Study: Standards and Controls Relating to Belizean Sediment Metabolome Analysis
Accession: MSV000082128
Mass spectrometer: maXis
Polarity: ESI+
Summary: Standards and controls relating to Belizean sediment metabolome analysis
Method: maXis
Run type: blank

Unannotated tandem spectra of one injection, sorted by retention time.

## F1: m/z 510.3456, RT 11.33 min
87.0440 | 3 / 88.0459 | 2 / 89.0643 | 2 / 103.0729 | 6 / 127.1458 | 2 / 131.0689 | 4 / 133.0786 | 4 / 177.1027 | 2 / 182.9141 | 2 / 191.0901 | 2 / 199.1977 | 2 / 207.1109 | 2 / 305.1660 | 2 / 307.1348 | 2 / 335.2888 | 2 / 348.7819 | 2 / 371.2310 | 3 / 373.7681 | 2 / 420.2646 | 2 / 427.7819 | 1 / 431.2894 | 2 / 469.3549 | 1 / 479.2324 | 1 / 480.2522 | 2 / 489.3390 | 3 / 493.4315 | 2 / 503.3574 | 2 / 507.3727 | 3 / 507.8640 | 15 / 508.3686 | 9 / 508.4684 | 2 / 508.5455 | 2 / 510.3461 | 100

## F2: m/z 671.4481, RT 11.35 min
89.0559 | 3 / 99.0806 | 1 / 133.0847 | 1 / 171.1017 | 2 / 227.1274 | 5 / 319.6752 | 1 / 333.1843 | 2 / 397.2303 | 3 / 415.2316 | 3 / 459.3331 | 1 / 483.3665 | 2 / 519.3575 | 2 / 533.3644 | 2 / 563.3937 | 1 / 591.4069 | 1 / 592.4342 | 1 / 621.4090 | 1 / 622.4199 | 2 / 635.4294 | 2 / 651.4228 | 1 / 653.4648 | 3 / 654.4849 | 2 / 665.4493 | 3 / 668.4228 | 2 / 668.9666 | 37 / 669.4681 | 22 / 671.4457 | 100

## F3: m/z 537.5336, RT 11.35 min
275.1106 | 3 / 281.2911 | 20 / 282.2411 | 4 / 282.2788 | 100 / 283.2803 | 27 / 294.2452 | 3 / 299.3080 | 22 / 300.3096 | 4 / 537.5359 | 58

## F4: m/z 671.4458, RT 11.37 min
87.0398 | 2 / 99.0828 | 1 / 103.0738 | 2 / 125.0961 | 2 / 131.0732 | 2 / 133.0819 | 1 / 158.1130 | 2 / 163.0699 | 1 / 189.1116 | 2 / 207.1731 | 2 / 209.7935 | 2 / 227.1259 | 3 / 233.1749 | 2 / 302.2054 | 1 / 433.2687 | 2 / 460.8044 | 1 / 470.3080 | 2 / 483.3598 | 2 / 484.3669 | 2 / 607.3928 | 2 / 621.4153 | 2 / 650.7117 | 1 / 651.4083 | 1 / 653.4688 | 2 / 666.7440 | 1 / 668.4619 | 1 / 668.4928 | 2 / 668.9667 | 26 / 669.4684 | 19 / 671.4448 | 100

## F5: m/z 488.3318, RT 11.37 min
83.0800 | 2 / 85.0986 | 2 / 108.0853 | 3 / 133.0824 | 2 / 133.9716 | 2 / 135.1193 | 3 / 147.0988 | 2 / 169.0980 | 2 / 185.1896 | 3 / 208.9017 | 2 / 215.2034 | 2 / 220.9514 | 2 / 269.1721 | 3 / 278.2492 | 3 / 280.2619 | 2 / 293.1685 | 2 / 313.1959 | 3 / 315.1252 | 2 / 339.1960 | 2 / 351.1999 | 2 / 377.2156 | 2 / 445.1773 | 3 / 455.3598 | 3 / 475.3311 | 7 / 485.3046 | 2 / 485.3578 | 5 / 485.8567 | 12 / 486.3621 | 8 / 488.3304 | 100

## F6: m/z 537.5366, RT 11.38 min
218.8695 | 3 / 281.2900 | 17 / 282.2792 | 100 / 283.2819 | 32 / 299.3034 | 18 / 300.3028 | 5 / 537.5356 | 57

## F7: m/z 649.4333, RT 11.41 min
87.0418 | 3 / 89.0576 | 2 / 103.0732 | 2 / 138.0932 | 1 / 186.1250 | 2 / 229.2192 | 2 / 281.1544 | 2 / 287.2574 | 1 / 313.2243 | 1 / 333.1874 | 3 / 341.2361 | 1 / 368.2382 | 1 / 393.3079 | 2 / 551.3018 | 1 / 578.3885 | 2 / 608.4002 | 2 / 621.4239 | 3 / 635.4335 | 4 / 646.4359 | 3 / 646.4669 | 3 / 646.8956 | 2 / 646.9523 | 29 / 647.4576 | 26 / 647.7805 | 3 / 647.8899 | 1 / 649.4302 | 100

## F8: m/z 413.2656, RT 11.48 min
89.0568 | 1 / 123.1148 | 1 / 156.0889 | 1 / 177.1079 | 1 / 179.0728 | 1 / 186.9656 | 1 / 189.0158 | 3 / 191.0695 | 1 / 193.0510 | 1 / 196.9786 | 1 / 197.0932 | 1 / 205.0009 | 2 / 207.0691 | 1 / 216.9638 | 1 / 221.1869 | 1 / 255.0621 | 1 / 280.0754 | 1 / 285.9549 | 1 / 292.1145 | 1 / 300.0686 | 1 / 301.1370 | 8 / 302.1364 | 1 / 304.1532 | 1 / 308.1022 | 1 / 321.0986 | 1 / 335.3215 | 1 / 350.1162 | 1 / 393.3952 | 1 / 397.3737 | 1 / 408.8011 | 1 / 413.2660 | 100

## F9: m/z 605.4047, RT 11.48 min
85.0971 | 1 / 87.0428 | 2 / 89.0570 | 1 / 103.0755 | 1 / 107.0725 | 1 / 133.0863 | 1 / 187.1335 | 1 / 204.1533 | 1 / 209.1464 | 1 / 263.1494 | 1 / 428.1947 | 1 / 481.2649 | 1 / 519.3624 | 2 / 533.3745 | 1 / 563.3834 | 1 / 577.3837 | 1 / 578.4088 | 1 / 591.4180 | 2 / 602.3860 | 4 / 602.4635 | 2 / 602.9269 | 23 / 603.4299 | 17 / 605.4052 | 100

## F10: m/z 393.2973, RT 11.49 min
113.1302 | 5 / 149.0226 | 72 / 150.0234 | 7 / 167.0332 | 26 / 279.1577 | 5 / 393.2971 | 100

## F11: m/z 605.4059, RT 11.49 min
87.0417 | 3 / 97.0992 | 1 / 109.0982 | 1 / 113.0581 | 2 / 117.0901 | 2 / 131.0655 | 2 / 133.0824 | 1 / 166.1275 | 1 / 175.1364 | 2 / 177.1133 | 3 / 180.1307 | 1 / 217.1392 | 1 / 245.1292 | 1 / 322.1313 | 1 / 327.2039 | 2 / 335.2018 | 1 / 395.2248 | 1 / 427.3098 | 1 / 481.3697 | 2 / 533.3659 | 1 / 562.1552 | 1 / 567.3083 | 1 / 577.4033 | 2 / 584.9285 | 1 / 591.4000 | 2 / 602.3992 | 1 / 602.9285 | 16 / 603.4271 | 19 / 605.4037 | 100

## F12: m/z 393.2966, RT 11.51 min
87.0419 | 1 / 98.9819 | 2 / 113.1299 | 7 / 148.9910 | 2 / 149.0218 | 38 / 150.0296 | 3 / 167.0334 | 15 / 177.0910 | 1 / 279.1594 | 4 / 365.1631 | 1 / 391.2848 | 1 / 391.3325 | 2 / 393.2980 | 100

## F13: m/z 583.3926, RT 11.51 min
85.0992 | 1 / 87.0422 | 2 / 89.0592 | 2 / 103.0726 | 2 / 131.0681 | 1 / 191.1228 | 1 / 199.1973 | 1 / 229.2206 | 1 / 302.7033 | 1 / 324.7106 | 1 / 413.2756 | 1 / 445.3207 | 1 / 519.3619 | 2 / 526.3161 | 1 / 533.3581 | 1 / 534.3699 | 1 / 547.3840 | 1 / 564.3878 | 1 / 577.3992 | 1 / 580.3897 | 1 / 580.7802 | 1 / 580.9126 | 20 / 581.0591 | 1 / 581.4186 | 16 / 581.4869 | 1 / 583.3906 | 100

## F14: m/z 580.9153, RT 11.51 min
85.0983 | 4 / 87.0417 | 10 / 131.0693 | 8 / 133.0821 | 19 / 175.0419 | 4 / 175.0884 | 6 / 177.1102 | 4 / 207.1505 | 4 / 214.1579 | 6 / 219.1233 | 5 / 222.1404 | 4 / 229.2218 | 5 / 273.2466 | 4 / 317.1582 | 4 / 321.7433 | 4 / 331.1633 | 5 / 413.3003 | 4 / 437.2488 | 4 / 445.3155 | 5 / 481.2512 | 4 / 489.3363 | 4 / 563.3639 | 5 / 577.3907 | 17 / 578.3919 | 8 / 578.4266 | 6 / 578.9390 | 10 / 580.9161 | 100

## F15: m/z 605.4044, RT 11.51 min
101.0760 | 2 / 103.0749 | 2 / 152.1127 | 2 / 174.1279 | 2 / 175.0977 | 5 / 175.1301 | 3 / 277.1636 | 2 / 292.2270 | 2 / 305.1573 | 2 / 391.0998 | 2 / 435.2163 | 2 / 473.2998 | 2 / 503.3477 | 4 / 506.8716 | 2 / 525.2816 | 2 / 532.7515 | 2 / 547.3870 | 3 / 577.3994 | 3 / 580.8871 | 2 / 581.0322 | 2 / 591.4034 | 2 / 602.4121 | 2 / 602.9273 | 20 / 602.9955 | 2 / 603.3686 | 3 / 603.4370 | 13 / 603.8384 | 2 / 605.4048 | 100

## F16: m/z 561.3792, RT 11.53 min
87.0468 | 1 / 89.0566 | 2 / 103.0766 | 2 / 104.0774 | 1 / 117.0634 | 1 / 117.0879 | 1 / 121.0746 | 1 / 133.0811 | 1 / 146.1088 | 1 / 147.1017 | 1 / 177.1103 | 1 / 199.0979 | 1 / 209.1036 | 1 / 215.1716 | 1 / 219.1664 | 2 / 287.2570 | 1 / 378.2149 | 1 / 386.2731 | 1 / 393.2957 | 2 / 489.3438 | 1 / 533.3655 | 2 / 534.3707 | 2 / 558.3735 | 1 / 558.4569 | 1 / 558.9014 | 19 / 559.4023 | 9 / 559.5153 | 11 / 561.3779 | 100

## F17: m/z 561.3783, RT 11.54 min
85.0995 | 1 / 87.0423 | 1 / 89.0596 | 1 / 103.0749 | 1 / 117.0914 | 1 / 131.0638 | 1 / 147.1079 | 1 / 251.1481 | 1 / 273.2358 | 1 / 295.1784 | 1 / 333.1914 | 1 / 475.3254 | 1 / 519.3452 | 1 / 533.3593 | 1 / 547.3756 | 1 / 558.9016 | 18 / 559.4039 | 17 / 559.5171 | 8 / 561.3782 | 100

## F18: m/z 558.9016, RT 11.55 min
85.1011 | 5 / 89.0561 | 8 / 99.1128 | 4 / 103.0747 | 4 / 127.1457 | 4 / 133.0862 | 4 / 147.0974 | 10 / 185.1888 | 3 / 219.1191 | 3 / 221.1374 | 4 / 273.2414 | 4 / 287.2591 | 4 / 519.3717 | 4 / 533.3643 | 6 / 547.3900 | 6 / 548.3976 | 3 / 555.4175 | 3 / 556.4215 | 10 / 556.9220 | 6 / 558.8988 | 100

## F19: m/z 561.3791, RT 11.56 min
87.0458 | 1 / 103.0738 | 2 / 121.0830 | 1 / 147.1054 | 1 / 155.1028 | 1 / 157.1200 | 1 / 161.1153 | 1 / 215.1574 | 1 / 258.1814 | 1 / 333.1888 | 1 / 335.2388 | 1 / 475.3223 | 1 / 519.7889 | 1 / 533.3708 | 3 / 558.9019 | 16 / 559.4012 | 10 / 559.5146 | 12 / 561.3783 | 100

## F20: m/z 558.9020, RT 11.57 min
87.0408 | 4 / 89.0597 | 9 / 99.1142 | 5 / 103.0767 | 10 / 131.0708 | 6 / 147.0998 | 4 / 175.1046 | 5 / 177.1145 | 7 / 265.1906 | 6 / 311.2142 | 4 / 459.3316 | 4 / 503.3461 | 5 / 518.3895 | 6 / 519.3560 | 6 / 533.3625 | 4 / 555.4090 | 7 / 556.4259 | 18 / 556.8895 | 6 / 557.3776 | 5 / 558.9034 | 100

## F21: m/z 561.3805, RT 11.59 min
87.0420 | 4 / 117.0899 | 3 / 131.0668 | 2 / 133.0836 | 4 / 155.1801 | 2 / 176.1398 | 2 / 203.0389 | 2 / 271.2602 | 2 / 287.2012 | 2 / 317.2221 | 2 / 333.1709 | 2 / 349.1826 | 4 / 357.2501 | 2 / 402.3021 | 2 / 445.3133 | 2 / 517.3885 | 2 / 523.3820 | 2 / 533.3620 | 3 / 534.3936 | 2 / 547.3874 | 9 / 558.9004 | 16 / 559.3400 | 2 / 559.4014 | 16 / 559.5154 | 23 / 561.3795 | 100

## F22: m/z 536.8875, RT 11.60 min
87.0451 | 15 / 89.0583 | 18 / 103.0740 | 18 / 133.0865 | 10 / 147.1005 | 9 / 177.1120 | 19 / 225.0377 | 8 / 235.1530 | 8 / 243.2326 | 13 / 281.2930 | 14 / 282.2791 | 100 / 283.2863 | 16 / 299.3027 | 27 / 375.2009 | 7 / 393.2036 | 7 / 394.2276 | 7 / 413.2782 | 10 / 443.2963 | 8 / 459.3269 | 8 / 481.2650 | 7 / 489.3455 | 7 / 533.3732 | 8 / 534.4006 | 7 / 534.4387 | 13 / 536.8891 | 79

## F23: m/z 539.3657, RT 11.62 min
109.0996 | 2 / 143.1599 | 2 / 147.0887 | 3 / 151.0934 | 2 / 177.1073 | 5 / 207.1423 | 2 / 219.1257 | 3 / 243.2311 | 3 / 254.2483 | 4 / 281.2975 | 6 / 282.2794 | 20 / 283.2821 | 11 / 299.2988 | 7 / 313.1694 | 2 / 314.2707 | 2 / 360.3222 | 2 / 399.3221 | 2 / 415.2530 | 2 / 486.2791 | 2 / 489.3492 | 2 / 503.3466 | 3 / 504.4402 | 2 / 519.3629 | 3 / 530.5748 | 2 / 533.3660 | 4 / 536.8816 | 11 / 537.3965 | 8 / 537.5314 | 14 / 539.3674 | 100

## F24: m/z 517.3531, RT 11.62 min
85.0998 | 1 / 89.0589 | 1 / 103.0738 | 1 / 133.0845 | 1 / 155.1772 | 1 / 165.1099 | 1 / 168.1368 | 1 / 179.0367 | 1 / 186.0192 | 1 / 229.2215 | 1 / 235.1499 | 1 / 242.2453 | 2 / 243.2630 | 1 / 258.1760 | 1 / 273.2428 | 1 / 279.1835 | 1 / 295.1972 | 1 / 445.3068 | 1 / 446.3202 | 1 / 475.3121 | 1 / 481.2767 | 1 / 489.3379 | 2 / 514.8738 | 10 / 515.3221 | 1 / 515.3766 | 8 / 515.4315 | 1 / 517.3523 | 100

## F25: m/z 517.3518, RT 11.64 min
85.0989 | 1 / 89.0574 | 1 / 91.0545 | 1 / 97.0998 | 1 / 103.0738 | 1 / 147.0965 | 1 / 187.1548 | 1 / 235.1535 | 1 / 242.2491 | 1 / 259.2264 | 1 / 288.7065 | 1 / 331.1558 | 1 / 393.2097 | 1 / 431.2944 | 1 / 476.2897 | 1 / 489.3435 | 1 / 489.3750 | 1 / 489.8270 | 1 / 500.4141 | 1 / 503.0818 | 1 / 503.3552 | 1 / 514.1346 | 1 / 514.3838 | 1 / 514.8740 | 10 / 515.3735 | 7 / 517.3524 | 100

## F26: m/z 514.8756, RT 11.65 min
87.0424 | 6 / 89.0590 | 22 / 103.0704 | 10 / 117.0959 | 8 / 131.0685 | 7 / 135.1111 | 7 / 137.1049 | 6 / 141.1601 | 8 / 147.1019 | 9 / 151.0896 | 6 / 175.0983 | 7 / 177.1135 | 9 / 178.1190 | 6 / 186.1882 | 7 / 191.0854 | 6 / 215.2000 | 8 / 219.1215 | 10 / 239.1557 | 7 / 243.2294 | 7 / 280.2293 | 8 / 282.2866 | 6 / 287.2769 | 6 / 357.3329 | 6 / 437.2387 | 8 / 459.3193 | 8 / 460.3393 | 7 / 467.3631 | 6 / 480.2406 | 6 / 482.1078 | 8 / 489.3273 | 9 / 490.3466 | 6 / 512.3870 | 12 / 513.3510 | 8 / 514.8759 | 100

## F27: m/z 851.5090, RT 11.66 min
171.1351 | 2 / 227.2038 | 3 / 255.2328 | 3 / 319.8138 | 2 / 619.3181 | 3 / 793.4581 | 2 / 795.4424 | 4 / 808.0085 | 2 / 824.4860 | 2 / 840.5885 | 2 / 847.5782 | 3 / 847.6126 | 3 / 848.5875 | 2 / 849.4978 | 62 / 849.6176 | 6 / 851.5136 | 100

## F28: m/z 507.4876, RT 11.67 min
81.0701 | 3 / 114.0885 | 3 / 123.1140 | 5 / 128.1077 | 3 / 163.1440 | 4 / 165.1623 | 4 / 228.2319 | 36 / 229.2379 | 6 / 245.2310 | 7 / 246.2307 | 6 / 263.2353 | 16 / 264.2365 | 4 / 280.2637 | 100 / 281.2680 | 10 / 282.2693 | 3 / 437.7230 | 4 / 505.3065 | 4 / 507.4877 | 53

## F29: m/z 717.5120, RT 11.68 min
81.0307 | 3 / 103.0769 | 3 / 117.0903 | 3 / 177.1113 | 6 / 245.1737 | 2 / 276.7005 | 3 / 311.2929 | 2 / 312.2919 | 2 / 345.1960 | 2 / 353.7340 | 2 / 397.2847 | 2 / 435.2329 | 3 / 466.3526 | 2 / 480.9607 | 2 / 519.3431 | 2 / 549.3295 | 2 / 591.4200 | 2 / 627.2684 | 3 / 634.9268 | 3 / 635.4169 | 2 / 653.3586 | 2 / 666.4059 | 2 / 679.4577 | 2 / 680.4812 | 2 / 685.9218 | 2 / 693.1083 | 2 / 701.7224 | 2 / 714.4727 | 2 / 714.5400 | 4 / 714.5789 | 4 / 714.9702 | 3 / 715.4133 | 2 / 715.4638 | 6 / 715.5326 | 11 / 715.7403 | 4 / 717.5108 | 100

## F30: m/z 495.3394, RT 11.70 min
87.0476 | 4 / 89.0540 | 4 / 103.0727 | 4 / 106.0250 | 2 / 117.0887 | 5 / 125.1327 | 3 / 127.1471 | 2 / 165.1259 | 2 / 177.1146 | 3 / 193.1654 | 3 / 198.9712 | 2 / 201.0866 | 3 / 209.1381 | 2 / 340.1853 | 3 / 353.0446 | 3 / 371.2426 | 2 / 376.3777 | 3 / 399.2670 | 3 / 437.2177 | 2 / 452.3563 | 2 / 458.7134 | 2 / 459.4029 | 2 / 489.3338 | 5 / 490.3403 | 2 / 492.2373 | 3 / 492.3298 | 2 / 492.8232 | 2 / 492.8721 | 2 / 493.3677 | 10 / 495.3383 | 100

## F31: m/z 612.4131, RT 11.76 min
85.1009 | 1 / 87.0424 | 1 / 89.0569 | 2 / 103.0733 | 3 / 177.1103 | 1 / 217.1052 | 1 / 233.1471 | 1 / 243.2346 | 1 / 288.7037 | 1 / 377.2162 | 1 / 422.2330 | 1 / 473.3519 | 1 / 533.3622 | 2 / 577.3951 | 1 / 582.5934 | 1 / 591.3937 | 1 / 609.7748 | 1 / 609.9330 | 19 / 610.4375 | 15 / 612.4127 | 100

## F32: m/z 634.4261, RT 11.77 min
87.0423 | 5 / 113.1265 | 3 / 123.0950 | 2 / 147.1019 | 2 / 194.7705 | 2 / 201.1347 | 2 / 232.1034 | 2 / 236.1550 | 3 / 237.0035 | 2 / 237.1525 | 3 / 242.1599 | 2 / 251.0765 | 2 / 251.1617 | 2 / 287.2571 | 2 / 330.8752 | 2 / 371.2370 | 2 / 395.1559 | 2 / 422.2876 | 2 / 482.2950 | 2 / 503.3497 | 2 / 534.3726 | 2 / 547.3888 | 2 / 577.3945 | 2 / 591.4174 | 2 / 600.7994 | 2 / 621.4102 | 3 / 629.5097 | 2 / 631.4718 | 3 / 631.9469 | 14 / 632.4561 | 17 / 634.4247 | 100

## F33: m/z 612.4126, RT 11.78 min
85.0968 | 1 / 87.0442 | 2 / 89.0571 | 2 / 133.0887 | 1 / 147.1084 | 1 / 150.0777 | 1 / 161.1163 | 1 / 175.0957 | 1 / 213.0764 | 1 / 229.2122 | 1 / 281.8475 | 1 / 533.3724 | 1 / 548.1925 | 1 / 568.3928 | 1 / 577.3936 | 2 / 591.4040 | 3 / 609.9341 | 17 / 610.4362 | 17 / 610.4953 | 1 / 612.4141 | 100

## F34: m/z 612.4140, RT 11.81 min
175.1309 | 2 / 178.8872 | 1 / 199.1232 | 2 / 243.2282 | 2 / 277.1861 | 2 / 309.7025 | 2 / 331.2185 | 1 / 333.2132 | 1 / 383.1986 | 2 / 419.2565 | 2 / 422.2923 | 2 / 431.2998 | 2 / 433.2795 | 1 / 437.3714 | 2 / 489.3433 | 1 / 503.3467 | 3 / 533.3501 | 2 / 541.8090 | 2 / 590.9519 | 1 / 591.3923 | 2 / 600.3950 | 2 / 609.9457 | 21 / 610.0850 | 1 / 610.4341 | 17 / 612.4128 | 100

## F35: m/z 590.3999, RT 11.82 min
89.0573 | 1 / 103.0746 | 1 / 117.0883 | 2 / 131.0647 | 1 / 133.0838 | 2 / 147.1001 | 2 / 175.0983 | 1 / 177.1102 | 1 / 251.1712 | 1 / 310.3135 | 1 / 333.1863 | 1 / 363.2038 | 1 / 383.3019 | 1 / 437.2415 | 1 / 503.3470 | 1 / 533.3662 | 1 / 544.8982 | 1 / 547.3763 | 2 / 569.3068 | 1 / 577.3864 | 2 / 587.0535 | 1 / 587.4456 | 1 / 587.9227 | 21 / 588.4265 | 14 / 588.5652 | 1 / 590.4001 | 100

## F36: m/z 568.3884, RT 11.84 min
87.0419 | 1 / 89.0577 | 2 / 103.0746 | 3 / 133.0832 | 1 / 148.1046 | 1 / 177.1127 | 1 / 233.0156 | 1 / 237.1356 | 1 / 251.1973 | 1 / 287.2545 | 1 / 310.3131 | 1 / 489.3461 | 1 / 503.3531 | 1 / 525.2869 | 1 / 533.3662 | 2 / 547.3784 | 1 / 565.9089 | 19 / 566.4111 | 14 / 568.3875 | 100

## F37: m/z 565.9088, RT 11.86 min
85.1021 | 7 / 87.0393 | 9 / 89.0626 | 13 / 103.0742 | 26 / 117.0900 | 10 / 133.0842 | 6 / 147.1000 | 18 / 177.1115 | 7 / 243.1255 | 6 / 243.2253 | 8 / 282.2778 | 5 / 445.3150 | 6 / 489.3400 | 9 / 533.3639 | 7 / 535.3702 | 5 / 547.3867 | 7 / 563.3579 | 10 / 563.4316 | 11 / 563.8670 | 5 / 563.9380 | 5 / 564.3914 | 6 / 565.9052 | 100

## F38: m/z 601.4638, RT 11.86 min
85.0994 | 3 / 90.0585 | 1 / 100.0374 | 2 / 106.0308 | 2 / 117.0896 | 2 / 124.0507 | 2 / 133.0852 | 2 / 144.0133 | 2 / 177.0883 | 1 / 179.1244 | 2 / 219.1586 | 2 / 221.1398 | 3 / 226.1498 | 2 / 243.2219 | 2 / 273.0828 | 2 / 281.2561 | 2 / 291.1042 | 1 / 305.1020 | 2 / 327.2002 | 2 / 333.1844 | 1 / 405.9348 | 2 / 424.1994 | 2 / 438.7064 | 2 / 439.7396 | 2 / 515.4009 | 2 / 523.2164 | 1 / 568.8821 | 4 / 587.4472 | 2 / 597.9052 | 10 / 598.4107 | 11 / 598.5097 | 2 / 598.9144 | 4 / 599.4446 | 5 / 599.4883 | 2 / 599.9293 | 2 / 601.4638 | 100

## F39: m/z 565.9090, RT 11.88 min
89.0575 | 30 / 99.1170 | 18 / 103.0743 | 20 / 108.0834 | 23 / 118.0873 | 13 / 131.0670 | 15 / 133.0832 | 37 / 147.0965 | 14 / 175.1323 | 15 / 229.2169 | 13 / 243.2396 | 13 / 244.1628 | 18 / 273.2571 | 18 / 287.2553 | 15 / 324.2151 | 13 / 399.3516 | 15 / 417.2239 | 18 / 441.3231 | 22 / 533.3712 | 24 / 546.3623 | 14 / 547.3808 | 33 / 563.3869 | 35 / 563.4419 | 24 / 563.9316 | 23 / 565.9119 | 100

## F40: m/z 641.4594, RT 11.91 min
87.0431 | 2 / 89.0583 | 2 / 90.0546 | 1 / 103.0809 | 1 / 117.0911 | 4 / 201.1377 | 1 / 226.1672 | 1 / 227.1846 | 1 / 306.8603 | 2 / 413.2312 | 1 / 416.2038 | 1 / 439.2335 | 1 / 563.5614 | 1 / 583.3660 | 1 / 598.4440 | 1 / 602.7929 | 1 / 610.3992 | 1 / 614.3510 | 1 / 620.4377 | 1 / 621.4215 | 1 / 637.9811 | 1 / 638.4130 | 2 / 638.9520 | 2 / 639.3263 | 1 / 639.4136 | 2 / 639.4750 | 3 / 641.4576 | 100
